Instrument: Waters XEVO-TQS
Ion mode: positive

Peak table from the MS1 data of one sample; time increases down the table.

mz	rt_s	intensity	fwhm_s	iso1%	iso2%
250.943	89	5.7e6	10	-	-
280.184	91	8.3e6	62	-	-
280.058	91	6.9e6	58	-	-
325.871	91	6.0e6	64	-	-
428.393	91	5.6e6	66	-	-
251.195	91	5.0e6	16	-	-
278.735	93	2.7e7	102	-	-
399.597	93	7.1e6	38	-	-
114.181	93	5.8e6	52	-	-
280.373	93	5.7e6	24	-	-
162.712	93	5.3e6	20	-	-
195.169	95	5.8e6	16	-	-
283.272	95	5.3e6	22	-	-
278.609	97	2.4e7	100	-	-
387.940	97	5.7e6	8	-	-
279.113	99	2.9e7	108	-	-
278.924	99	2.7e7	104	-	-
444.272	99	7.5e6	30	-	-
443.894	99	6.3e6	14	-	-
399.786	99	5.5e6	30	-	-
444.587	99	5.4e6	14	-	-
278.987	101	2.8e7	106	-	-
444.146	101	8.4e6	58	-	-
444.335	101	7.4e6	72	-	-
268.526	101	6.2e6	12	-	-
227.815	101	6.0e6	98	-	-
283.209	101	5.9e6	90	-	-
334.819	101	5.3e6	20	-	-
443.768	101	4.9e6	8	-	-
279.680	103	6.4e6	62	-	-
441.374	103	5.5e6	36	-	-
441.437	103	5.0e6	18	-	-
462.482	105	7.6e6	12	-	-
369.036	105	6.4e6	14	-	-
441.248	105	6.4e6	8	-	-
382.962	105	6.3e6	14	-	-
114.244	105	6.1e6	22	-	-
114.118	105	5.5e6	22	-	-
174.182	107	1.6e7	8	-	-
173.867	107	1.6e7	10	-	-
174.056	107	1.5e7	8	-	-
174.119	107	1.5e7	10	-	-
173.993	107	1.5e7	8	-	-
174.245	107	1.5e7	10	-	-
173.930	107	1.4e7	10	-	-
173.678	107	1.4e7	8	-	-
173.741	107	1.4e7	8	-	-
174.308	107	1.3e7	8	-	-
173.804	107	1.2e7	8	-	-
279.617	107	7.1e6	56	-	-
462.419	109	9.3e6	70	-	-
280.310	109	6.2e6	16	-	-
278.861	111	2.7e7	104	-	-
279.491	111	9.9e6	90	-	-
279.869	111	7.0e6	68	-	-
369.162	111	5.5e6	14	-	-
443.957	113	7.3e6	70	89	-
279.743	113	6.9e6	54	-	-
444.398	113	6.7e6	70	-	-
280.247	113	6.5e6	54	-	-
444.524	113	6.1e6	18	-	-
444.083	115	6.9e6	52	-	-
279.995	115	6.7e6	56	-	-
415.287	115	6.4e6	26	-	-
163.027	115	6.3e6	24	-	-
340.869	115	6.1e6	32	-	-
414.531	115	5.9e6	12	-	-
148.720	115	5.8e6	64	-	-
163.279	117	6.2e6	14	-	-
281.381	117	5.4e6	12	-	-
280.121	119	7.8e6	56	-	-
414.657	119	6.7e6	36	-	-
91.175	119	6.3e6	16	-	-
489.260	121	6.4e6	14	-	-
443.831	123	7.1e6	54	-	-
415.035	123	7.1e6	54	-	-
414.405	123	6.7e6	74	-	-
443.768	123	6.1e6	14	-	-
428.393	123	6.0e6	18	-	-
444.209	125	6.9e6	56	-	-
356.055	125	6.6e6	16	-	-
355.803	127	6.7e6	18	-	-
340.932	127	6.2e6	38	-	-
355.740	127	6.2e6	22	-	-
195.043	127	5.9e6	20	-	-
444.020	129	7.6e6	76	-	-
283.020	129	7.2e6	50	-	-
306.021	129	6.7e6	32	-	-
354.354	129	6.5e6	18	-	-
185.086	131	2.1e7	6	-	-
283.209	131	6.4e6	16	-	-
355.551	131	6.3e6	46	-	-
228.256	131	6.3e6	52	-	-
400.416	131	6.2e6	22	-	-
429.276	133	6.7e6	32	-	-
489.323	133	5.9e6	24	-	-
170.968	135	1.7e7	8	-	-
171.220	135	1.7e7	8	-	-
113.992	135	7.5e6	40	-	-
414.342	135	5.8e6	24	-	-
414.531	137	7.5e6	10	-	-
355.866	137	7.1e6	28	-	-
415.161	137	6.3e6	20	-	-
356.118	137	6.1e6	24	-	-
355.614	137	6.1e6	60	-	-
282.957	137	6.1e6	20	-	-
278.420	139	7.0e6	70	-	-
489.071	139	6.5e6	20	-	-
120.925	141	7.1e6	32	-	-
444.272	143	7.2e6	34	-	-
227.122	145	1.6e7	8	-	-
226.933	145	1.4e7	8	-	-
227.059	145	1.3e7	10	-	-
227.185	145	1.3e7	8	-	-
227.248	145	1.3e7	8	-	-
226.807	145	1.3e7	8	-	-
226.870	145	1.2e7	8	-	-
227.311	145	1.2e7	8	-	-
114.055	145	6.8e6	70	-	-
489.008	145	6.8e6	52	-	-
228.004	145	6.3e6	12	-	-
444.146	145	6.2e6	14	-	-
228.193	147	6.8e6	24	-	-
341.121	147	6.5e6	84	-	-
282.894	147	6.5e6	46	-	-
414.972	149	7.1e6	14	-	-
121.051	149	6.2e6	40	-	-
121.240	151	7.2e6	36	-	-
120.736	151	6.9e6	18	-	-
120.862	151	6.7e6	26	-	-
121.177	153	7.6e6	66	-	-
120.988	153	6.8e6	26	-	-
120.799	155	7.4e6	14	-	-
113.740	155	5.9e6	14	-	-
121.114	159	7.2e6	12	-	-
239.096	159	6.9e6	24	-	-
194.980	159	6.6e6	8	-	-
113.046	163	8.4e6	52	-	-
114.118	163	6.8e6	54	-	-
113.803	163	6.4e6	18	-	-
173.930	165	8.4e6	24	-	-
112.668	165	7.6e6	40	-	-
113.109	165	7.5e6	40	-	-
238.907	165	6.7e6	14	-	-
114.244	165	6.7e6	18	-	-
173.993	169	7.3e6	12	-	-
112.542	169	7.1e6	20	-	-
112.857	173	8.8e6	48	-	-
173.867	173	7.5e6	22	-	-
174.056	179	7.5e6	30	-	-
112.794	181	8.1e6	56	-	-
174.119	181	7.8e6	32	-	-
489.071	186	8.2e6	22	-	-
245.335	188	2.7e7	8	-	-
358.009	190	1.5e7	20	-	-
357.946	190	1.2e7	20	-	-
358.513	192	1.4e7	20	-	-
456.370	192	1.3e7	26	-	-
358.576	192	1.2e7	12	-	-
457.567	192	1.1e7	14	-	-
358.387	194	1.4e7	20	-	-
456.055	194	1.3e7	20	-	-
358.135	194	1.3e7	20	-	-
455.866	194	1.2e7	20	-	-
358.072	194	1.2e7	22	-	-
499.909	194	1.0e7	28	-	-
358.450	196	1.4e7	20	-	-
456.244	196	1.3e7	24	-	-
358.198	196	1.3e7	20	-	-
456.433	196	1.3e7	20	-	-
358.261	198	1.5e7	24	-	-
358.324	198	1.5e7	20	-	-
456.118	198	1.4e7	26	-	-
357.820	198	1.1e7	18	-	-
330.408	200	2.5e7	18	-	-
330.471	200	2.4e7	32	-	-
330.282	200	2.4e7	16	-	-
428.204	200	2.4e7	20	-	-
428.141	200	2.3e7	16	-	-
330.219	200	2.2e7	16	-	-
428.267	200	2.2e7	16	-	-
428.330	200	2.2e7	16	-	-
428.015	200	2.2e7	12	71	-
428.393	200	2.1e7	14	-	-
330.093	200	2.1e7	18	-	-
330.534	200	2.1e7	14	-	-
428.456	200	2.1e7	14	-	-
330.030	200	1.9e7	16	-	-
330.156	200	1.9e7	18	-	-
427.826	200	1.8e7	12	-	-
427.763	200	1.8e7	14	-	-
329.904	200	1.7e7	14	-	-
329.778	200	1.6e7	12	-	-
329.841	200	1.6e7	12	-	-
427.637	200	1.4e7	8	-	-
455.929	200	1.2e7	20	-	-
455.992	200	1.2e7	26	-	-
428.078	202	2.1e7	12	73	-
330.345	202	2.1e7	18	-	-
427.952	202	2.0e7	14	-	-
